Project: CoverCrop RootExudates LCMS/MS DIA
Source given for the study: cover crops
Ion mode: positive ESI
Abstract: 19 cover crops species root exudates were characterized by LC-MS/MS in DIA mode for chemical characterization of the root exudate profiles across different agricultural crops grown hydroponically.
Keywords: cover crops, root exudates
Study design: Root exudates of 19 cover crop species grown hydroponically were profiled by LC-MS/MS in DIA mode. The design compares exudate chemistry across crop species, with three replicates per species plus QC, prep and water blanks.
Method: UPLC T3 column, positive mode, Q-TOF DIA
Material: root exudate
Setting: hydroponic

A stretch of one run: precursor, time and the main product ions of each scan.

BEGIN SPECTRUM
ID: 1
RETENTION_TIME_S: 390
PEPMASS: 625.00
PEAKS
(461.142,204);
(456.230,132);
(455.225,630);
(439.100,94);
(330.140,167);
(329.137,999);
(313.105,161);
(279.094,87);
(272.238,99);
(270.222,207);
(266.192,161);
(265.108,130);
(258.222,147);
(254.192,176);
(252.175,105);
(207.066,114);
(149.024,170);
(128.062,86);
(114.092,133);
(105.034,138);
(91.055,115);
(84.960,89)
END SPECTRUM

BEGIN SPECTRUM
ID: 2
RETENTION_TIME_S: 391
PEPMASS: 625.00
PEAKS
(461.143,230);
(455.226,336);
(439.100,93);
(330.140,176);
(329.137,999);
(313.105,220);
(279.094,83);
(272.237,89);
(270.223,213);
(266.193,178);
(265.108,145);
(258.222,147);
(254.191,147);
(252.176,91);
(207.066,113);
(201.048,83);
(149.025,166);
(116.050,80);
(114.092,143);
(105.034,157);
(91.055,117);
(84.960,91)
END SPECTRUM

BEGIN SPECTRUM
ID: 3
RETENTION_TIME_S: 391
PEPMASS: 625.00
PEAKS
(461.142,252);
(455.225,155);
(330.141,183);
(329.137,999);
(313.106,316);
(280.207,106);
(279.095,92);
(272.238,98);
(270.222,221);
(266.192,208);
(265.108,159);
(258.222,145);
(254.191,186);
(252.176,84);
(207.066,126);
(201.048,104);
(149.025,175);
(116.051,92);
(114.092,177);
(105.034,192);
(91.055,120);
(84.960,101)
END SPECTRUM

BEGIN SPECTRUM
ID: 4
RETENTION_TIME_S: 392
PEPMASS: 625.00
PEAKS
(609.382,118);
(541.170,168);
(461.142,359);
(330.140,172);
(329.136,999);
(313.106,474);
(280.207,377);
(279.095,132);
(272.238,119);
(270.222,304);
(268.207,119);
(266.192,270);
(265.108,242);
(258.222,219);
(254.191,276);
(207.066,186);
(149.024,224);
(116.051,112);
(114.092,231);
(105.034,231);
(91.055,141);
(84.960,140)
END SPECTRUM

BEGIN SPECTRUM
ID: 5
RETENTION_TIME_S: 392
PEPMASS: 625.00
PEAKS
(541.170,235);
(461.143,688);
(329.137,727);
(313.106,518);
(281.211,227);
(280.207,999);
(279.095,165);
(272.238,165);
(270.222,351);
(268.208,181);
(266.192,329);
(265.108,395);
(258.223,295);
(254.191,346);
(252.176,154);
(236.144,159);
(207.066,307);
(201.047,163);
(149.025,284);
(114.092,322);
(105.034,240);
(84.960,186)
END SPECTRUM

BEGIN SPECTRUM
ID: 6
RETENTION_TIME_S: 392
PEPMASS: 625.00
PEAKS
(541.169,138);
(462.146,161);
(461.143,773);
(329.137,241);
(313.106,234);
(281.211,222);
(280.207,999);
(279.094,127);
(272.238,121);
(270.222,262);
(268.207,155);
(266.193,227);
(265.108,418);
(258.222,200);
(254.192,260);
(252.175,141);
(246.114,127);
(236.144,122);
(207.066,271);
(149.024,235);
(114.092,222);
(84.960,126)
END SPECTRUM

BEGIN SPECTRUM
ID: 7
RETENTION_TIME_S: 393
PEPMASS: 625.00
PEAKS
(565.357,108);
(462.146,223);
(461.142,999);
(366.258,116);
(313.105,119);
(281.210,191);
(280.207,855);
(279.094,127);
(272.239,128);
(270.222,277);
(268.207,179);
(266.192,213);
(265.108,536);
(258.222,211);
(254.191,240);
(252.176,170);
(246.114,156);
(207.066,324);
(201.048,141);
(149.024,265);
(114.092,239);
(84.960,142)
END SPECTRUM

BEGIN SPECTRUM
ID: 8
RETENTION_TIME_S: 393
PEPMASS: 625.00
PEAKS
(609.383,107);
(462.145,209);
(461.142,999);
(366.258,164);
(327.265,152);
(281.211,101);
(280.207,470);
(279.094,113);
(272.237,103);
(270.222,221);
(268.207,180);
(266.192,203);
(265.108,508);
(258.222,158);
(254.191,200);
(252.175,145);
(246.113,147);
(207.066,284);
(201.047,105);
(149.024,224);
(114.092,208);
(84.960,125)
END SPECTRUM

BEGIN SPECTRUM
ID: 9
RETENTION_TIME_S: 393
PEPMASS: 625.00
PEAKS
(462.146,208);
(461.142,999);
(366.258,206);
(327.265,275);
(280.206,266);
(279.094,128);
(272.237,116);
(270.222,213);
(268.207,211);
(267.153,116);
(266.192,234);
(265.108,522);
(258.222,158);
(254.191,205);
(252.175,124);
(246.113,140);
(207.066,295);
(201.047,109);
(149.024,229);
(116.051,110);
(114.092,212);
(84.960,126)
END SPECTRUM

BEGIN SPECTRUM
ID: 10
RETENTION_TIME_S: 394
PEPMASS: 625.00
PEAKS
(462.146,219);
(461.142,999);
(373.219,153);
(366.258,152);
(327.265,342);
(317.220,140);
(280.206,175);
(279.095,150);
(272.238,139);
(270.222,253);
(268.207,274);
(266.192,308);
(265.108,532);
(258.223,178);
(254.191,218);
(252.176,129);
(207.066,315);
(201.047,145);
(149.024,244);
(116.050,128);
(114.092,284);
(84.960,160)
END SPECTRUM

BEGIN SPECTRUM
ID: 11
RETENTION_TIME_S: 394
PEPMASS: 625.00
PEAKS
(569.128,165);
(462.146,228);
(461.143,999);
(373.219,199);
(327.265,282);
(317.221,155);
(280.207,145);
(279.094,198);
(272.238,163);
(270.222,271);
(268.207,299);
(266.192,376);
(265.108,511);
(258.222,201);
(254.191,260);
(207.066,332);
(201.047,179);
(172.170,210);
(149.024,247);
(116.050,169);
(114.092,362);
(84.960,174)
END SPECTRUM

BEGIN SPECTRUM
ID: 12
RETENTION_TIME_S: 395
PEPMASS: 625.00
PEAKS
(620.424,210);
(569.129,150);
(462.146,214);
(461.142,999);
(373.221,219);
(284.235,136);
(282.222,170);
(279.094,153);
(272.238,188);
(270.222,237);
(268.207,252);
(266.193,368);
(265.108,534);
(258.222,158);
(254.191,235);
(207.066,337);
(201.047,132);
(172.170,454);
(149.025,263);
(116.050,173);
(114.092,342);
(84.960,154)
END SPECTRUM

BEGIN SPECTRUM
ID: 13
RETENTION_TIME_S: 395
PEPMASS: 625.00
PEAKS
(621.429,132);
(620.426,419);
(462.146,203);
(461.142,999);
(416.318,154);
(373.220,211);
(284.236,107);
(282.222,288);
(279.095,112);
(272.237,140);
(270.222,195);
(268.208,199);
(266.192,290);
(265.108,495);
(258.222,134);
(254.192,228);
(207.066,290);
(172.170,508);
(149.024,206);
(116.050,115);
(114.092,300);
(84.960,119)
END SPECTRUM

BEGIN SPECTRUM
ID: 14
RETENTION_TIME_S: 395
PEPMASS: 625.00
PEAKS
(621.428,160);
(620.426,471);
(462.147,207);
(461.143,999);
(416.317,182);
(373.220,210);
(284.234,113);
(283.229,151);
(282.223,582);
(272.238,123);
(270.223,171);
(268.207,148);
(266.194,258);
(265.108,539);
(258.223,117);
(254.191,180);
(252.175,107);
(207.066,279);
(172.170,341);
(149.024,183);
(114.092,273);
(84.960,115)
END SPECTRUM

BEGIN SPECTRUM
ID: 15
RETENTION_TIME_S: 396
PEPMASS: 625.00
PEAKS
(621.428,126);
(620.425,396);
(462.146,225);
(461.142,999);
(416.316,148);
(373.220,210);
(283.227,196);
(282.222,861);
(279.094,129);
(272.237,136);
(270.222,175);
(268.206,144);
(266.193,247);
(265.107,500);
(254.191,177);
(252.175,143);
(236.144,177);
(207.066,256);
(201.047,137);
(172.170,203);
(149.024,184);
(114.092,249)
END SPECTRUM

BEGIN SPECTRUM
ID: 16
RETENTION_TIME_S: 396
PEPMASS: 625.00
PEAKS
(620.425,277);
(462.146,197);
(461.142,928);
(373.220,223);
(284.235,120);
(283.227,235);
(282.222,999);
(279.094,104);
(272.238,161);
(270.222,207);
(268.207,181);
(266.193,268);
(265.108,489);
(258.222,117);
(254.192,172);
(252.175,231);
(236.144,374);
(207.066,243);
(201.047,106);
(149.024,169);
(114.092,278);
(84.960,128)
END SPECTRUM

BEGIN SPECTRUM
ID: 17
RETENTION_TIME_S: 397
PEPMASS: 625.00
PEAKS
(620.425,281);
(462.146,217);
(461.143,999);
(373.220,328);
(284.235,183);
(283.227,179);
(282.222,925);
(272.238,364);
(270.222,335);
(268.207,330);
(266.193,495);
(265.108,539);
(258.222,200);
(254.192,302);
(252.176,425);
(237.147,207);
(236.144,940);
(221.120,180);
(207.066,284);
(149.024,227);
(114.092,421);
(84.960,206)
END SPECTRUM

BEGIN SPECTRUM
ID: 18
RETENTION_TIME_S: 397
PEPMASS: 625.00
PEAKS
(621.428,221);
(620.425,645);
(461.143,776);
(373.220,329);
(284.236,204);
(282.223,515);
(279.094,206);
(272.237,399);
(270.222,373);
(268.207,368);
(266.192,618);
(265.108,426);
(258.222,214);
(254.191,299);
(252.175,343);
(236.144,999);
(221.121,196);
(207.066,266);
(201.047,235);
(149.025,233);
(114.092,442);
(84.960,240)
END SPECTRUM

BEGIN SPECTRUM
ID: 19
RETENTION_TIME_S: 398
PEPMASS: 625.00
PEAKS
(621.428,343);
(620.424,999);
(461.141,519);
(397.307,161);
(373.219,215);
(284.236,209);
(282.222,230);
(279.094,176);
(272.238,363);
(270.222,310);
(268.206,277);
(266.192,648);
(265.108,300);
(258.222,179);
(254.191,276);
(252.175,195);
(236.144,634);
(207.066,205);
(201.047,174);
(149.024,181);
(114.091,380);
(84.960,221)
END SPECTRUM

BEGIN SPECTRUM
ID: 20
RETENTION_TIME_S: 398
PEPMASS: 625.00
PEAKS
(621.428,330);
(620.425,999);
(598.442,166);
(507.341,184);
(461.143,478);
(447.293,149);
(397.307,160);
(373.219,155);
(284.235,190);
(279.094,157);
(272.237,275);
(270.222,254);
(268.206,233);
(266.193,569);
(265.108,241);
(258.222,155);
(254.191,242);
(252.175,157);
(236.144,341);
(207.066,154);
(114.092,310);
(84.960,185)
END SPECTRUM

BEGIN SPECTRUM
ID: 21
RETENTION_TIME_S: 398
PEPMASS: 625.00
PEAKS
(621.427,310);
(620.424,999);
(598.442,178);
(507.340,575);
(461.142,640);
(447.293,255);
(329.136,249);
(284.233,293);
(279.093,186);
(272.238,302);
(270.222,318);
(268.207,367);
(266.194,748);
(265.108,355);
(254.191,292);
(252.174,215);
(236.144,306);
(207.066,216);
(201.047,187);
(149.024,179);
(114.092,411);
(84.960,247)
END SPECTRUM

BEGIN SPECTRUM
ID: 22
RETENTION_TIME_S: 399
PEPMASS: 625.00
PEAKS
(620.424,644);
(508.344,252);
(507.340,999);
(461.142,808);
(447.292,345);
(329.136,404);
(302.082,218);
(284.233,407);
(279.094,251);
(272.237,359);
(270.222,365);
(268.207,499);
(266.196,789);
(265.108,422);
(254.190,289);
(252.175,223);
(236.144,242);
(207.066,264);
(201.047,228);
(149.025,233);
(114.092,450);
(84.960,281)
END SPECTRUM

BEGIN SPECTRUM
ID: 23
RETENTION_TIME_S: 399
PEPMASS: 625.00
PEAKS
(620.425,314);
(508.344,247);
(507.341,999);
(461.142,863);
(447.292,463);
(329.137,447);
(303.168,296);
(302.083,321);
(284.234,400);
(280.206,244);
(279.094,260);
(272.238,411);
(270.221,410);
(268.207,587);
(266.195,693);
(265.108,444);
(254.190,296);
(252.175,226);
(207.066,270);
(201.047,286);
(114.092,494);
(84.960,330)
END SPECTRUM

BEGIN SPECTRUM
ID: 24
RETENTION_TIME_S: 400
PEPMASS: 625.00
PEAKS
(604.417,295);
(507.341,868);
(461.143,999);
(447.293,938);
(329.137,488);
(303.168,770);
(302.083,386);
(284.234,629);
(280.207,352);
(279.094,386);
(272.238,685);
(270.222,597);
(268.207,903);
(266.194,791);
(265.108,513);
(258.223,293);
(254.191,427);
(207.066,321);
(201.048,455);
(149.025,279);
(114.092,740);
(84.960,455)
END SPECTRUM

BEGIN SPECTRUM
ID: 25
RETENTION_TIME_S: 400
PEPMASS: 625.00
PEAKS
(610.934,210);
(604.418,250);
(507.340,272);
(461.143,480);
(448.296,231);
(447.294,999);
(329.138,226);
(303.169,838);
(284.236,455);
(279.094,291);
(272.237,564);
(270.223,460);
(268.206,669);
(266.194,622);
(265.108,288);
(258.223,243);
(255.962,408);
(254.192,361);
(201.048,318);
(129.060,350);
(114.092,570);
(84.960,343)
END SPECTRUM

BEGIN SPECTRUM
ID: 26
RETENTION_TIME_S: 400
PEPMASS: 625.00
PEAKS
(610.932,164);
(604.416,204);
(557.222,147);
(461.142,199);
(448.297,218);
(447.293,999);
(303.169,643);
(284.236,304);
(282.222,165);
(280.206,201);
(279.094,233);
(272.238,491);
(270.222,377);
(268.207,520);
(266.192,449);
(258.222,164);
(255.962,516);
(254.191,334);
(201.047,252);
(129.058,392);
(114.092,413);
(84.960,278)
END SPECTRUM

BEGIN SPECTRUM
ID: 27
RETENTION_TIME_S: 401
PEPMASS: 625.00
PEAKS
(610.933,128);
(604.416,160);
(568.240,127);
(557.222,156);
(448.296,216);
(447.293,999);
(407.112,238);
(303.168,337);
(284.236,254);
(282.222,187);
(280.207,176);
(279.094,202);
(272.238,433);
(270.223,274);
(268.207,371);
(266.194,316);
(255.963,520);
(254.191,286);
(201.047,170);
(129.059,348);
(114.092,320);
(84.960,185)
END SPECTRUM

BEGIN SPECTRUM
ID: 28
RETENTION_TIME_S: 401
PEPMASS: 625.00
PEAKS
(447.293,496);
(423.086,113);
(408.115,170);
(407.112,999);
(401.095,294);
(325.033,214);
(319.017,139);
(284.236,118);
(282.223,183);
(279.094,122);
(272.238,224);
(270.222,112);
(268.207,147);
(266.193,120);
(255.962,205);
(254.191,118);
(248.145,100);
(242.955,158);
(220.973,166);
(201.047,110);
(129.058,155);
(114.092,166)
END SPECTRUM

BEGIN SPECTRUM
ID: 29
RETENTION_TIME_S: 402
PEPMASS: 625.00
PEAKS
(447.293,255);
(434.921,85);
(423.085,122);
(408.115,180);
(407.111,999);
(401.095,310);
(385.130,130);
(325.033,218);
(319.017,135);
(303.052,83);
(284.236,85);
(282.222,193);
(279.095,97);
(272.238,130);
(255.963,110);
(248.144,94);
(242.955,155);
(220.973,290);
(202.963,105);
(201.047,105);
(129.059,90);
(114.092,123)
END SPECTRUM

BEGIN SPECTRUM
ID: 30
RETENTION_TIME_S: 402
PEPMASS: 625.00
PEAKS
(447.293,212);
(434.921,100);
(423.086,112);
(408.115,171);
(407.112,999);
(401.095,255);
(385.130,148);
(325.034,206);
(319.017,117);
(303.052,91);
(284.237,68);
(282.223,150);
(279.094,95);
(272.238,101);
(268.208,68);
(248.144,84);
(242.955,146);
(236.938,66);
(220.973,285);
(202.963,113);
(201.047,95);
(114.092,107)
END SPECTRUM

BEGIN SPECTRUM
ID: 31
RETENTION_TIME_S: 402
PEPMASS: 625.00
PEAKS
(447.293,280);
(434.921,96);
(423.086,123);
(408.115,173);
(407.112,999);
(401.096,282);
(385.130,136);
(325.034,219);
(319.017,119);
(303.051,82);
(284.236,73);
(282.222,105);
(279.094,96);
(272.238,88);
(254.192,73);
(242.955,143);
(236.939,70);
(220.973,277);
(202.963,101);
(201.048,90);
(198.966,74);
(114.092,100)
END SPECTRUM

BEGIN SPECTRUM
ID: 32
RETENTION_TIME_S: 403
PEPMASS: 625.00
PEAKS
(448.296,81);
(447.293,419);
(434.921,83);
(423.085,116);
(408.115,166);
(407.111,999);
(401.095,300);
(385.129,124);
(325.033,239);
(319.016,135);
(284.236,86);
(279.093,98);
(272.237,99);
(268.207,78);
(266.193,84);
(254.192,85);
(242.955,154);
(236.938,78);
(220.973,271);
(202.962,95);
(201.047,106);
(114.092,112)
END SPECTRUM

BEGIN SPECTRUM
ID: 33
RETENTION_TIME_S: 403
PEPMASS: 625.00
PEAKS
(448.296,131);
(447.293,624);
(423.085,109);
(408.115,162);
(407.111,999);
(401.095,308);
(385.128,93);
(325.033,221);
(319.016,156);
(284.237,106);
(279.093,92);
(272.238,109);
(268.207,100);
(266.193,108);
(254.192,76);
(242.956,156);
(236.938,86);
(220.973,228);
(202.962,79);
(201.047,98);
(198.966,74);
(114.092,122)
END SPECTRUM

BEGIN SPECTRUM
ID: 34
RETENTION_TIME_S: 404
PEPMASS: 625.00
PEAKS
(448.296,182);
(447.293,861);
(423.085,112);
(408.115,165);
(407.111,999);
(401.095,309);
(325.033,223);
(319.017,145);
(284.237,116);
(280.207,73);
(279.094,107);
(272.237,126);
(270.223,74);
(268.207,137);
(266.193,147);
(248.144,75);
(242.955,148);
(236.939,80);
(220.973,187);
(201.047,95);
(114.092,117);
(84.960,79)
END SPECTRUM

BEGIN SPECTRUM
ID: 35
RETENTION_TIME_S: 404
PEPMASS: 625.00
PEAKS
(448.297,208);
(447.293,999);
(423.084,85);
(408.115,133);
(407.111,827);
(401.094,239);
(325.034,181);
(319.016,111);
(284.237,122);
(280.206,70);
(279.095,102);
(272.238,138);
(270.222,78);
(268.207,172);
(266.192,182);
(254.191,69);
(248.144,109);
(242.955,128);
(220.973,117);
(201.047,92);
(114.092,112);
(84.960,73)
END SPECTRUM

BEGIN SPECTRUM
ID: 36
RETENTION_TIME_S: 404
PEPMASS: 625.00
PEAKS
(448.297,212);
(447.293,999);
(408.114,92);
(407.111,606);
(401.095,162);
(331.235,101);
(325.033,129);
(319.016,69);
(287.174,88);
(284.237,136);
(280.206,72);
(279.094,85);
(272.238,147);
(270.222,81);
(268.206,176);
(266.192,191);
(248.144,103);
(242.955,86);
(210.149,74);
(201.047,84);
(114.092,93);
(84.960,80)
END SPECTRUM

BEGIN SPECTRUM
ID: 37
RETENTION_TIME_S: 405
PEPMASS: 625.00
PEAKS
(448.297,205);
(447.293,999);
(407.112,359);
(401.095,83);
(331.236,177);
(325.034,67);
(287.173,249);
(286.254,61);
(284.237,140);
(280.207,76);
(279.095,90);
(272.238,163);
(270.222,78);
(268.206,190);
(266.192,175);
(254.191,60);
(248.144,86);
(210.149,94);
(201.047,87);
(147.056,67);
(114.092,101);
(84.960,79)
END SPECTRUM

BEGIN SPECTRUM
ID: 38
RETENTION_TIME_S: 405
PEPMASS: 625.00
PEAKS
(448.297,213);
(447.294,999);
(407.112,190);
(331.236,171);
(289.187,71);
(288.177,81);
(287.174,478);
(284.238,139);
(282.223,74);
(280.207,81);
(279.094,92);
(272.238,180);
(270.221,75);
(268.207,179);
(266.192,171);
(254.192,66);
(248.144,66);
(210.149,83);
(201.047,85);
(147.056,78);
(114.092,98);
(84.960,96)
END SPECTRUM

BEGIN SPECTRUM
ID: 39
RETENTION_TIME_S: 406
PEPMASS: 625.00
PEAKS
(448.297,220);
(447.293,999);
(407.112,113);
(331.236,122);
(289.188,145);
(288.177,113);
(287.173,619);
(286.253,65);
(284.237,165);
(282.222,85);
(280.206,91);
(279.094,74);
(272.238,192);
(270.223,95);
(268.207,160);
(266.192,168);
(254.191,88);
(248.144,70);
(210.149,66);
(201.047,81);
(114.092,111);
(84.960,107)
END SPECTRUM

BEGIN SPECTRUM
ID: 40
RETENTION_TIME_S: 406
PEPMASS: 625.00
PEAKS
(520.372,95);
(512.162,70);
(511.159,276);
(448.296,219);
(447.293,999);
(289.189,235);
(288.177,114);
(287.174,667);
(284.237,187);
(282.222,76);
(280.207,104);
(279.094,123);
(272.237,208);
(270.222,86);
(268.207,171);
(266.192,200);
(265.108,130);
(254.191,131);
(248.144,103);
(201.048,115);
(114.092,115);
(84.960,99)
END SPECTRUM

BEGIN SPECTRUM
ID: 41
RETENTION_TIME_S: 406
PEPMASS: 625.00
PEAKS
(520.373,125);
(512.161,244);
(511.158,988);
(448.297,213);
(447.293,999);
(289.188,248);
(287.174,519);
(284.237,242);
(280.207,143);
(279.095,134);
(272.238,268);
(270.223,110);
(268.207,189);
(266.193,241);
(265.108,401);
(254.192,163);
(248.144,186);
(207.066,167);
(201.048,120);
(149.024,202);
(114.092,148);
(84.960,130)
END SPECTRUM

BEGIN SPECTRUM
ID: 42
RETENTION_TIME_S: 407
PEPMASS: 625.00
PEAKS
(512.161,253);
(511.158,999);
(448.297,88);
(447.293,391);
(381.180,127);
(329.136,67);
(289.188,75);
(287.173,115);
(284.238,110);
(280.207,64);
(279.095,59);
(272.237,124);
(268.207,91);
(266.192,95);
(265.108,358);
(254.191,86);
(248.144,94);
(207.066,147);
(201.047,58);
(149.024,189);
(114.092,64);
(84.960,73)
END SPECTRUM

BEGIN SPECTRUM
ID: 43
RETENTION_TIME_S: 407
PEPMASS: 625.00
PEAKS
(513.165,46);
(512.161,249);
(511.158,999);
(448.297,40);
(447.293,198);
(382.182,52);
(381.179,235);
(359.198,50);
(329.136,51);
(284.237,74);
(279.095,45);
(272.237,81);
(268.207,59);
(266.193,51);
(266.110,51);
(265.107,356);
(254.191,51);
(248.144,57);
(207.065,137);
(149.024,176);
(114.092,41);
(84.960,41)
END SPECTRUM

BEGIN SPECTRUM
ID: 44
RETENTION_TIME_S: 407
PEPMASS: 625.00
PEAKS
(527.133,36);
(513.163,44);
(512.161,256);
(511.158,999);
(491.319,33);
(447.293,119);
(382.182,82);
(381.179,384);
(359.197,83);
(329.137,53);
(284.237,54);
(272.238,68);
(268.207,40);
(266.192,44);
(266.111,51);
(265.108,344);
(254.191,38);
(248.144,35);
(207.066,123);
(195.041,31);
(149.024,163);
(84.960,35)
END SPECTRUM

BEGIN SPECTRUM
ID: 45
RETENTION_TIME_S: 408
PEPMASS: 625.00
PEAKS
(527.133,37);
(513.164,42);
(512.162,255);
(511.158,999);
(491.319,39);
(447.293,96);
(382.182,127);
(381.179,599);
(359.197,127);
(329.136,58);
(284.237,66);
(277.119,36);
(272.237,71);
(268.206,43);
(266.192,48);
(266.111,46);
(265.108,334);
(254.191,38);
(207.065,127);
(195.040,48);
(149.024,165);
(84.960,35)
END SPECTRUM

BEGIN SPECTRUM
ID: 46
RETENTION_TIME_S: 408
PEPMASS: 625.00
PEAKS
(513.164,40);
(512.161,244);
(511.158,999);
(491.320,55);
(447.293,85);
(382.182,171);
(381.179,833);
(359.197,167);
(329.137,79);
(284.237,78);
(280.206,43);
(277.120,47);
(272.238,91);
(268.207,53);
(266.192,61);
(266.111,46);
(265.108,323);
(254.191,44);
(207.065,131);
(195.041,59);
(149.024,161);
(84.960,43)
END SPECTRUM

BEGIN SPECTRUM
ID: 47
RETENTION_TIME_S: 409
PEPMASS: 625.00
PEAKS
(512.161,245);
(511.158,999);
(491.318,69);
(447.292,79);
(382.182,172);
(381.178,814);
(359.196,163);
(329.137,99);
(284.237,107);
(280.207,60);
(279.094,55);
(272.238,121);
(268.206,65);
(266.192,84);
(265.108,320);
(254.191,56);
(207.065,168);
(201.047,51);
(195.041,57);
(149.024,164);
(114.092,48);
(84.960,57)
END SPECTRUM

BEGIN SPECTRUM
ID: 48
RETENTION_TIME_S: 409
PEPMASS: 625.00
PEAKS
(512.161,247);
(511.158,999);
(491.319,73);
(453.116,49);
(447.293,65);
(382.182,94);
(381.179,471);
(359.196,100);
(329.136,86);
(284.237,118);
(280.207,66);
(279.094,55);
(272.238,115);
(268.206,77);
(266.192,76);
(265.108,300);
(254.191,57);
(207.065,203);
(201.047,51);
(149.024,176);
(114.092,50);
(84.960,64)
END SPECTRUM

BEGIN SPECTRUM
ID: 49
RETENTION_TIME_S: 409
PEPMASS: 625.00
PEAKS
(513.165,43);
(512.162,245);
(511.158,999);
(491.320,74);
(453.117,58);
(447.292,45);
(381.179,184);
(359.195,46);
(329.137,51);
(284.238,107);
(280.206,62);
(279.094,52);
(272.238,103);
(268.207,66);
(266.192,70);
(266.112,41);
(265.108,283);
(254.192,43);
(207.065,212);
(201.047,56);
(149.024,173);
(84.960,56)
END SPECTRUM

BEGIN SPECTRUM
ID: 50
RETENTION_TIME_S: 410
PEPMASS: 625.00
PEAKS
(527.132,39);
(513.163,44);
(512.162,253);
(511.158,999);
(491.319,68);
(453.116,57);
(381.179,58);
(305.100,41);
(284.238,99);
(280.207,54);
(279.095,51);
(272.238,103);
(268.207,75);
(266.192,64);
(266.111,40);
(265.108,276);
(254.191,46);
(207.066,212);
(201.048,56);
(149.024,171);
(114.092,39);
(84.960,53)
END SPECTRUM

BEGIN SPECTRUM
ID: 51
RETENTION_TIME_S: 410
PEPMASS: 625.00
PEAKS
(527.135,39);
(513.165,42);
(512.162,241);
(511.159,999);
(491.320,59);
(453.118,51);
(339.182,38);
(305.100,42);
(284.238,100);
(280.207,55);
(279.095,68);
(272.238,96);
(268.208,82);
(266.192,86);
(266.112,36);
(265.108,283);
(254.191,46);
(207.066,211);
(201.047,67);
(149.024,138);
(114.092,43);
(84.960,148)
END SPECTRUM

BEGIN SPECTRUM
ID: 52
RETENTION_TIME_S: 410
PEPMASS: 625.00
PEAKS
(527.134,38);
(513.165,44);
(512.162,255);
(511.158,999);
(491.319,78);
(453.117,62);
(445.278,44);
(339.178,42);
(305.100,39);
(284.238,137);
(280.207,67);
(279.094,105);
(272.238,122);
(268.207,101);
(266.192,113);
(265.108,278);
(254.191,66);
(207.066,234);
(201.047,99);
(149.024,173);
(114.092,48);
(84.960,62)
END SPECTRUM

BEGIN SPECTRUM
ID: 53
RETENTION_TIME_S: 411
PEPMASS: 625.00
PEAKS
(512.162,254);
(511.158,999);
(491.319,108);
(453.115,61);
(445.277,65);
(284.238,177);
(282.224,50);
(280.207,85);
(279.094,150);
(274.273,75);
(272.238,176);
(268.207,135);
(266.191,164);
(265.108,269);
(256.207,52);
(254.191,82);
(240.233,54);
(207.066,238);
(201.047,148);
(149.024,183);
(114.092,69);
(84.960,87)
END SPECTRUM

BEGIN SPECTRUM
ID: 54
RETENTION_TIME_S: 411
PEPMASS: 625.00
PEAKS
(512.162,246);
(511.158,999);
(491.320,122);
(453.117,141);
(445.277,79);
(284.237,206);
(280.206,128);
(279.094,201);
(275.279,79);
(274.274,428);
(272.238,216);
(268.206,160);
(266.191,208);
(265.108,291);
(256.207,79);
(254.191,76);
(240.233,79);
(207.065,313);
(201.047,211);
(149.024,241);
(114.091,75);
(84.960,101)
END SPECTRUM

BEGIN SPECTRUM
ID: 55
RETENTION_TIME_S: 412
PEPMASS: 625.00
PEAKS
(512.162,211);
(511.158,872);
(491.319,94);
(454.119,81);
(453.116,391);
(445.277,84);
(355.082,105);
(297.040,133);
(284.237,179);
(280.207,99);
(279.094,138);
(275.278,180);
(274.275,999);
(272.237,175);
(268.206,122);
(266.191,141);
(265.107,292);
(256.263,119);
(207.066,383);
(201.046,125);
(189.055,90);
(149.024,380)
END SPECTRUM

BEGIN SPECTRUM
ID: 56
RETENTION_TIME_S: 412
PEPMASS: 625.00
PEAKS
(512.161,138);
(511.158,537);
(475.098,81);
(454.119,153);
(453.116,699);
(413.123,124);
(355.081,194);
(297.040,226);
(284.237,103);
(279.094,63);
(275.278,179);
(274.274,999);
(272.238,116);
(268.206,66);
(266.191,68);
(265.108,253);
(256.264,120);
(207.066,409);
(201.046,67);
(189.055,145);
(149.024,501);
(121.029,64)
END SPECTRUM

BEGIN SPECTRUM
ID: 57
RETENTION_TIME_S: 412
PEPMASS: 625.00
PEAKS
(512.162,90);
(511.158,367);
(475.098,112);
(469.082,69);
(454.119,227);
(453.116,999);
(413.123,184);
(355.082,279);
(327.142,70);
(297.040,327);
(284.238,74);
(275.278,134);
(274.275,774);
(272.238,81);
(265.108,236);
(256.264,91);
(229.048,62);
(207.066,454);
(189.055,203);
(150.028,54);
(149.024,642);
(121.029,86)
END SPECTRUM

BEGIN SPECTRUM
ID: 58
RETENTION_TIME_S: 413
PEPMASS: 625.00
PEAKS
(511.158,191);
(475.098,113);
(469.082,66);
(454.119,244);
(453.116,999);
(413.124,189);
(356.085,55);
(355.082,289);
(327.142,89);
(298.044,54);
(297.040,331);
(275.278,67);
(274.275,404);
(272.238,59);
(265.108,184);
(249.016,60);
(229.048,57);
(207.066,410);
(189.055,198);
(150.027,53);
(149.024,647);
(121.029,88)
END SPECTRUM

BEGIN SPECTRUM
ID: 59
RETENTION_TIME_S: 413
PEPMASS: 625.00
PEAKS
(511.158,101);
(475.098,118);
(469.082,61);
(454.119,249);
(453.116,999);
(414.127,45);
(413.123,191);
(356.085,56);
(355.082,296);
(327.142,112);
(298.044,55);
(297.040,342);
(274.275,199);
(272.238,50);
(265.108,155);
(249.016,98);
(229.048,58);
(207.066,394);
(189.055,191);
(150.027,52);
(149.024,643);
(121.029,94)
END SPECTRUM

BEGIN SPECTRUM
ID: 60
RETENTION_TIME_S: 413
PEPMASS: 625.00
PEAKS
(511.159,56);
(475.098,121);
(469.082,60);
(454.119,238);
(453.116,999);
(413.124,185);
(356.085,52);
(355.082,275);
(327.142,130);
(298.043,49);
(297.040,311);
(274.275,91);
(265.108,132);
(250.022,46);
(249.016,128);
(230.248,47);
(229.048,52);
(207.066,367);
(189.055,166);
(150.027,52);
(149.024,610);
(121.029,87)
END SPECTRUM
